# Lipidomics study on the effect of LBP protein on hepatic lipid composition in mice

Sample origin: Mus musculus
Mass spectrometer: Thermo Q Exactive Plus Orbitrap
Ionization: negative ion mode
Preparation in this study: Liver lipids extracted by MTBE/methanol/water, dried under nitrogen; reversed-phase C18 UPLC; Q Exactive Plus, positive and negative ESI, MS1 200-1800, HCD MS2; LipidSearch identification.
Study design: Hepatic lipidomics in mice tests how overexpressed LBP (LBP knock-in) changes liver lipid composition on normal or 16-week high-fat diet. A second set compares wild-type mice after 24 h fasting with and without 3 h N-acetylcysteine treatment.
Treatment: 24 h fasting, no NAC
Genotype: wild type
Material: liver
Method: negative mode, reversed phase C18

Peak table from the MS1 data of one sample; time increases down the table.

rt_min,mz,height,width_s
12.40,618.583,1.1e6,5
12.40,642.551,1.1e6,5
12.40,703.600,8.1e5,7
12.40,1190.770,6.5e5,44
12.40,901.663,4.5e5,9
12.40,706.600,2.3e5,5
12.40,920.676,1.8e5,8
12.40,715.602,1.0e5,11
12.42,912.767,1.6e5,7
12.42,874.654,1.1e5,5
12.44,939.680,3.2e5,5
12.47,856.622,6.3e5,5
12.47,782.607,1.8e5,7
12.47,825.620,1.4e5,8
12.47,736.563,1.4e5,8
12.47,958.721,1.3e5,5
12.47,755.515,1.1e5,12
12.49,1055.732,3.6e5,10
12.49,1037.759,1.1e5,7
12.51,686.577,1.3e6,6
12.51,845.798,2.8e5,6
12.51,975.636,2.6e5,8
12.51,929.639,2.6e5,8
12.51,959.654,1.1e5,10
12.51,945.692,1.0e5,10
12.54,211.419,1.3e6,7
12.54,830.605,1.2e6,6
12.54,835.648,7.0e5,10
12.54,211.670,7.0e5,7
12.54,211.425,5.6e5,8
12.54,1714.340,3.3e5,6
12.54,211.676,3.0e5,7
12.54,862.664,2.9e5,8
12.54,206.972,1.7e5,115
12.54,1032.613,1.5e5,7
12.54,991.604,1.0e5,10
12.54,711.536,1.0e5,10
12.54,993.609,9.3e4,8
12.54,990.599,9.0e4,10
12.56,806.610,9.0e5,6
12.56,1081.745,4.0e5,11
12.56,1000.740,3.3e5,7
12.56,708.617,3.2e5,7
12.56,697.543,2.9e5,7
12.56,714.625,2.9e5,6
12.56,903.635,1.3e5,16
12.56,924.671,1.1e5,8
12.58,826.561,1.3e6,5
12.58,803.565,8.5e5,7
12.58,851.564,5.4e5,7
12.58,855.596,3.1e5,8
12.58,788.523,2.0e5,7
12.58,739.511,1.9e5,17
12.58,765.525,1.8e5,8
12.58,740.523,1.7e5,8
12.58,698.630,1.6e5,5
12.58,582.511,1.3e5,16
12.58,886.556,1.2e5,14
12.58,757.585,1.1e5,5
12.58,800.546,8.6e4,15
12.58,894.549,8.5e4,19
12.58,853.577,8.4e4,30
12.60,667.608,8.7e5,5
12.60,820.645,4.6e5,8
12.60,1221.820,4.2e5,5
12.60,723.559,2.3e5,7
12.60,1026.756,1.5e5,8
12.60,875.688,1.1e5,14
12.63,981.652,5.5e5,16
12.63,922.692,2.1e5,10
12.63,734.591,2.1e5,7
12.63,1049.639,2.0e5,14
12.63,656.577,1.9e5,5
12.63,801.641,1.2e5,5
12.63,780.588,1.2e5,10
12.65,630.561,1.3e6,5
12.65,708.576,1.1e6,5
12.65,657.580,8.4e5,5
12.65,754.566,5.1e5,7
12.65,642.561,2.1e5,5
12.65,637.590,1.7e5,7
12.65,720.577,1.4e5,7
12.65,594.584,1.2e5,7
12.67,856.688,3.0e5,5
12.67,783.593,2.2e5,7
12.67,1207.718,1.0e5,23
12.70,778.618,1.6e6,5
12.70,727.621,1.0e6,7
12.70,824.610,8.2e5,7
12.70,664.625,4.1e5,5
12.70,749.641,3.2e5,5
12.70,1180.795,1.8e5,7
12.70,640.537,1.3e5,5
12.70,744.552,8.8e4,8
12.72,843.677,5.3e5,7
12.72,896.677,4.3e5,8
12.72,890.695,2.4e5,7
12.72,760.609,1.9e5,7
12.72,870.549,9.9e4,18
12.74,717.615,9.0e5,7
